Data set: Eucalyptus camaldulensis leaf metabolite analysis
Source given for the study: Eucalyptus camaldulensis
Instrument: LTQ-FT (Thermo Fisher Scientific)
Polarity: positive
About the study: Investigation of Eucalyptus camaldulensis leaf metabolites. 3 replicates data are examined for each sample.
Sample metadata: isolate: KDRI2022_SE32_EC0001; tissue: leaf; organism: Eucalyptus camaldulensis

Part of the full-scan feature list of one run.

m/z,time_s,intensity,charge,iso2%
464.193,873,1.4e4,-,-
472.189,873,1.4e4,-,-
612.259,873,1.2e4,-,-
235.181,880,5.6e4,1,-
289.126,880,1.8e4,-,-
825.078,882,1.7e4,1,-
311.995,882,1.2e4,-,-
235.181,883,6.8e4,1,-
235.177,883,2.6e4,1,-
820.123,883,2.3e4,1,-
376.034,885,1.6e4,-,-
236.184,885,1.2e4,-,-
306.125,890,5.1e4,1,-
539.295,890,3.5e4,1,-
367.091,890,2.6e4,-,-
373.108,890,1.6e4,-,-
235.181,894,6.3e4,-,-
308.002,894,3.2e4,-,-
311.995,896,1.1e4,-,-
377.042,900,2.0e4,-,-
373.108,901,1.6e4,-,-
306.120,901,1.5e4,-,-
235.181,903,4.8e4,-,-
302.106,903,1.9e4,2,-
321.095,904,1.8e4,-,-
283.133,904,1.5e4,-,-
367.092,905,3.1e4,-,-
1005.363,905,2.1e4,-,-
609.236,905,2.0e4,-,-
717.212,905,1.5e4,-,-
891.416,905,1.4e4,-,-
951.486,905,1.2e4,2,-
283.136,905,1.1e4,-,-
283.139,906,7.1e4,-,-
725.312,906,4.3e4,2,-
645.212,906,3.1e4,-,-
443.165,906,2.0e4,2,-
603.227,906,1.8e4,-,-
639.196,906,1.7e4,-,-
328.197,906,1.6e4,-,-
723.229,906,1.2e4,-,-
655.211,908,1.6e4,-,-
569.240,908,1.2e4,-,-
443.173,908,1.1e4,-,-
275.110,910,2.1e4,-,-
624.249,910,1.6e4,-,-
373.109,910,1.3e4,-,-
270.155,912,2.4e4,-,-
377.042,915,2.1e4,-,-
236.184,916,1.1e4,-,-
497.212,918,2.1e4,-,-
287.110,919,1.7e4,-,-
282.155,923,1.4e4,-,-
311.996,926,1.1e4,-,-
271.188,926,1.1e4,-,-
380.033,927,4.8e4,-,-
235.177,927,3.1e4,-,-
527.232,927,3.1e4,-,-
376.028,927,2.8e4,-,-
378.025,927,2.3e4,-,-
379.039,927,1.8e4,-,-
610.260,927,1.7e4,-,-
657.071,927,1.5e4,1,-
652.116,929,2.9e4,1,-
376.035,929,1.7e4,-,-
811.922,929,1.1e4,-,-
607.266,929,1.1e4,1,-
810.902,932,1.9e4,-,-
553.262,932,1.2e4,-,-
313.090,934,1.1e4,-,-
308.002,936,2.8e4,1,17
395.095,938,1.4e4,-,-
390.140,938,1.1e4,-,-
407.116,939,1.1e4,-,-
275.110,941,7.6e4,1,-
275.105,941,1.8e4,-,-
402.161,941,1.3e4,-,-
270.155,942,3.4e4,-,-
527.232,942,2.9e4,-,-
509.284,942,1.6e4,1,-
311.995,942,1.3e4,-,-
275.107,944,1.5e4,-,-
270.155,946,3.0e4,-,-
342.155,951,1.4e4,-,-
349.140,954,2.5e4,-,-
402.161,956,1.3e4,-,-
407.116,956,1.3e4,1,-
395.095,958,3.4e4,-,-
390.140,958,3.0e4,1,-
355.103,958,1.8e4,-,-
309.999,959,2.6e4,-,-
271.188,970,1.4e4,-,-
380.033,973,4.7e4,-,-
379.039,973,1.8e4,1,-
673.066,975,5.2e4,1,-
668.080,975,1.6e4,-,-
311.995,975,1.4e4,-,-
651.084,975,1.4e4,-,-
235.181,976,6.9e4,1,-
379.148,976,3.6e4,1,-
374.202,976,3.1e4,1,-
377.142,976,1.7e4,-,-
372.187,978,1.7e4,-,-
379.153,978,1.2e4,-,-
816.164,982,1.1e4,1,-
378.025,986,2.6e4,-,-
378.032,986,1.6e4,-,-
311.995,986,1.3e4,-,-
319.137,999,1.1e4,-,-
673.066,1001,5.8e4,1,7
668.080,1001,2.1e4,-,-
651.084,1001,1.7e4,1,-
673.035,1001,1.3e4,1,-
377.042,1005,2.0e4,-,-
236.184,1005,1.5e4,-,-
271.188,1006,1.3e4,-,-
309.999,1010,2.6e4,-,-
378.025,1015,1.8e4,-,-
382.171,1017,7.1e4,-,-
952.108,1017,1.4e4,1,-
380.033,1019,4.7e4,-,-
404.153,1019,4.3e4,-,-
309.999,1019,3.2e4,-,-
377.042,1019,2.7e4,-,-
319.137,1019,2.5e4,-,-
341.121,1019,1.1e4,-,-
802.112,1023,2.1e4,1,-
807.068,1023,1.1e4,-,-
271.188,1027,1.3e4,-,-
319.136,1028,3.3e4,1,-
382.161,1028,2.5e4,1,-
382.161,1030,1.9e4,1,-
404.142,1030,1.2e4,1,-
382.176,1032,1.3e4,-,-
1123.681,1036,5.0e4,1,-
308.001,1036,4.2e4,-,-
820.122,1036,2.5e4,1,-
609.294,1036,2.0e4,-,-
309.998,1038,3.4e4,1,46
825.078,1038,1.4e4,1,-
271.188,1038,1.4e4,-,-
220.118,1038,1.3e4,-,-
503.174,1038,1.1e4,-,-
484.146,1043,1.5e4,-,-
271.188,1045,1.4e4,-,-
653.100,1048,1.1e4,-,-
652.116,1050,3.1e4,1,-
657.071,1050,1.9e4,1,-
235.177,1063,3.0e4,-,-
349.147,1066,5.6e4,1,-
311.995,1066,1.3e4,-,-
349.139,1066,1.2e4,-,-
235.181,1068,6.7e4,-,-
349.147,1068,4.8e4,1,-
473.127,1071,1.7e4,-,-
376.028,1073,2.4e4,-,-
468.172,1073,1.2e4,-,-
308.002,1075,3.6e4,1,-
416.213,1075,1.4e4,-,-
377.042,1076,2.2e4,-,-
271.188,1076,1.3e4,-,-
380.033,1078,4.8e4,-,-
501.122,1078,3.5e4,1,-
289.126,1078,2.1e4,-,-
609.271,1078,1.6e4,-,-
479.140,1078,1.4e4,-,-
311.995,1078,1.2e4,-,-
421.168,1078,1.1e4,-,-
350.145,1085,1.7e4,-,-
373.184,1085,1.7e4,-,-
355.100,1087,3.6e4,1,-
236.184,1087,1.6e4,-,-
311.995,1087,1.5e4,-,-
271.188,1089,1.3e4,-,-
353.121,1089,1.2e4,-,-
418.229,1091,1.3e4,-,-
423.184,1092,6.0e4,1,-
423.172,1092,1.1e4,-,-
308.002,1094,3.7e4,-,-
376.035,1094,1.5e4,-,-
807.067,1095,2.9e4,-,-
802.068,1095,1.4e4,1,-
802.112,1097,5.4e4,1,-
802.097,1097,1.1e4,-,-
746.237,1098,5.7e4,1,-
751.192,1098,3.8e4,1,-
315.184,1098,1.8e4,-,-
236.184,1098,1.6e4,-,-
746.198,1098,1.2e4,1,-
377.042,1101,2.2e4,-,-
553.311,1102,7.3e4,1,-
1098.261,1102,5.8e4,1,-
387.124,1102,1.5e4,-,-
1047.342,1103,5.1e4,1,-
316.121,1103,2.2e4,2,-
342.213,1103,2.0e4,-,-
1042.386,1105,6.2e4,1,-
760.352,1105,3.3e4,-,-
320.133,1105,3.3e4,1,-
1103.216,1105,3.0e4,1,20
297.148,1105,2.7e4,-,-
905.432,1105,1.9e4,-,-
464.187,1105,1.7e4,2,-
637.267,1105,1.7e4,-,-
593.278,1105,1.6e4,-,-
673.244,1105,1.6e4,-,-
612.250,1105,1.4e4,-,-
335.111,1105,1.4e4,-,-
708.167,1105,1.3e4,2,-
209.081,1105,1.1e4,-,-
677.256,1106,4.8e4,1,-
683.273,1106,4.7e4,1,-
319.124,1106,3.5e4,-,-
381.107,1107,3.1e4,-,-
615.274,1107,2.5e4,-,-
342.213,1107,1.8e4,-,-
647.350,1107,1.6e4,-,-
958.994,1107,1.2e4,-,-
316.121,1109,1.9e4,-,-
745.243,1109,1.1e4,-,-
948.264,1111,1.4e4,-,-
553.321,1111,1.2e4,-,-
236.184,1116,1.2e4,-,-
398.561,1122,1.3e4,-,-
271.188,1124,1.6e4,-,-
311.995,1124,1.2e4,-,-
802.068,1125,3.0e4,1,-
767.075,1125,2.6e4,1,-
802.097,1125,2.5e4,-,-
807.023,1125,1.6e4,1,-
453.046,1125,1.5e4,2,-
473.559,1125,1.5e4,-,-
785.086,1125,1.3e4,1,-
807.067,1128,5.5e4,1,7
371.168,1130,2.2e4,1,-
366.212,1130,1.4e4,-,-
308.002,1138,3.7e4,-,-
311.995,1138,1.3e4,-,-
617.078,1140,5.2e4,1,-
635.089,1140,4.0e4,1,-
235.179,1140,2.7e4,-,-
820.122,1140,2.4e4,-,-
652.086,1140,1.6e4,1,-
657.041,1140,1.3e4,1,-
825.078,1140,1.1e4,-,-
398.561,1143,2.3e4,2,-
379.039,1143,2.0e4,-,-
377.042,1149,2.7e4,1,-
368.228,1152,1.2e4,-,-
380.033,1156,5.7e4,1,-
235.177,1156,3.8e4,-,-
376.028,1156,2.7e4,1,94
810.902,1156,1.7e4,-,-
343.066,1156,1.4e4,-,-
527.102,1159,2.2e4,1,-
465.195,1159,2.0e4,-,-
522.146,1159,1.5e4,-,-
460.239,1159,1.3e4,-,-
413.106,1163,1.1e4,-,-
373.184,1167,1.3e4,-,-
379.039,1171,2.0e4,1,-
311.995,1171,1.6e4,-,-
378.025,1173,2.4e4,-,-
366.212,1173,1.3e4,-,-
371.168,1175,2.2e4,-,-
366.213,1177,1.4e4,-,-
342.176,1179,2.2e4,-,-
424.182,1179,1.1e4,-,-
347.131,1181,3.6e4,-,-
379.039,1181,2.3e4,-,-
236.184,1181,2.0e4,-,-
373.111,1181,1.7e4,-,-
368.228,1181,1.1e4,-,-
377.179,1183,3.1e4,-,-
372.223,1183,2.1e4,-,-
235.183,1183,1.1e4,-,-
380.032,1187,4.8e4,-,-
353.121,1187,1.3e4,-,-
368.228,1190,2.3e4,-,-
395.095,1192,2.2e4,-,-
373.184,1194,3.2e4,-,-
373.118,1194,1.3e4,-,-
303.142,1195,5.1e4,-,-
368.228,1195,3.4e4,-,-
380.119,1195,3.3e4,-,-
373.104,1195,2.1e4,1,-
281.160,1195,1.8e4,-,-
393.174,1195,1.8e4,-,-
311.995,1195,1.4e4,-,-
467.211,1195,1.2e4,-,-
303.135,1195,1.1e4,-,-
298.186,1197,1.6e4,-,-
363.092,1201,2.7e4,-,-
271.188,1201,1.6e4,-,-
474.174,1203,1.2e4,-,-
331.100,1206,1.1e4,-,-
380.119,1208,5.1e4,-,-
385.074,1208,3.8e4,1,-
380.033,1210,6.4e4,-,-
378.025,1210,2.6e4,-,-
236.184,1210,1.7e4,-,-
331.100,1215,2.3e4,1,-
326.145,1215,1.8e4,-,-
540.613,1215,1.2e4,-,-
517.156,1219,2.1e4,1,-
430.229,1219,1.3e4,-,-
416.213,1223,2.6e4,1,-
421.168,1223,2.0e4,1,-
408.150,1226,1.8e4,-,-
307.169,1226,1.5e4,-,-
391.158,1226,1.3e4,1,-
413.106,1228,2.6e4,-,-
386.203,1228,2.3e4,-,-
351.202,1232,3.0e4,-,-
373.184,1232,2.8e4,-,-
368.228,1232,1.3e4,-,-
832.570,1235,1.7e4,2,-
311.995,1235,1.5e4,-,-
378.025,1238,2.1e4,1,-
318.155,1240,2.3e4,-,-
323.110,1240,1.9e4,-,-
271.188,1240,1.6e4,1,-
726.226,1240,1.1e4,-,-
398.561,1242,1.7e4,-,-
970.119,1242,1.6e4,1,-
249.206,1242,1.1e4,-,-
652.116,1245,7.5e4,1,-
657.071,1245,6.1e4,1,-
635.061,1245,1.4e4,1,-
820.123,1247,1.4e4,-,-
731.181,1247,1.1e4,-,-
205.094,1249,7.1e4,-,-
839.131,1249,2.3e4,-,-
441.224,1251,3.8e4,-,-
913.290,1251,1.9e4,-,-
205.099,1253,5.9e4,1,-
246.124,1253,5.7e4,1,-
206.101,1253,5.0e4,-,-
711.262,1253,3.1e4,-,-
609.230,1253,3.1e4,1,-
1007.187,1253,2.5e4,1,-
553.276,1253,2.4e4,-,-
607.266,1253,1.5e4,-,-
410.191,1255,6.0e4,-,-
409.176,1255,3.5e4,1,-
989.110,1255,3.4e4,1,12
625.261,1255,2.4e4,-,-
1157.182,1255,2.2e4,1,-
609.271,1255,2.1e4,1,-
571.287,1255,1.8e4,-,-
549.221,1255,1.5e4,-,-
453.296,1255,1.4e4,-,-
443.153,1255,1.2e4,-,-
555.292,1257,3.8e4,1,-
595.250,1257,2.4e4,1,-
409.193,1257,1.7e4,-,-
345.131,1257,1.3e4,-,-
989.151,1258,1.9e4,1,-
236.184,1262,1.7e4,-,-
529.240,1262,1.2e4,-,-
308.001,1270,4.9e4,-,-
922.121,1270,1.8e4,-,-
311.995,1270,1.4e4,-,-
802.112,1272,7.2e4,1,-
767.075,1272,2.3e4,-,-
380.022,1272,1.1e4,-,-
802.068,1274,2.4e4,1,23
802.096,1274,1.9e4,1,-
807.052,1274,1.3e4,-,-
807.023,1274,1.1e4,1,-
807.067,1278,3.9e4,1,-
970.118,1280,1.5e4,-,-
389.179,1283,1.7e4,-,-
832.570,1283,1.2e4,2,-
271.188,1284,1.8e4,-,-
905.258,1286,3.1e4,1,-
311.995,1286,1.5e4,-,-
257.185,1286,1.4e4,-,-
380.033,1288,5.6e4,-,-
378.025,1288,2.6e4,-,-
379.039,1288,2.3e4,-,-
271.189,1288,1.8e4,-,-
333.152,1288,1.4e4,-,-
391.158,1290,3.8e4,-,-
988.143,1290,1.5e4,2,-
759.200,1292,7.2e4,1,11
804.059,1292,4.1e4,2,-
781.181,1292,2.0e4,1,-
824.572,1292,1.3e4,2,-
759.160,1292,1.3e4,1,-
460.238,1295,2.0e4,-,-
257.181,1295,1.2e4,-,-
308.002,1297,3.6e4,-,-
257.186,1297,3.0e4,-,-
331.102,1297,1.2e4,-,-
529.160,1302,1.1e4,-,-
265.144,1305,1.7e4,-,-
445.207,1305,1.6e4,-,-
425.202,1305,1.6e4,-,-
833.365,1305,1.6e4,-,-
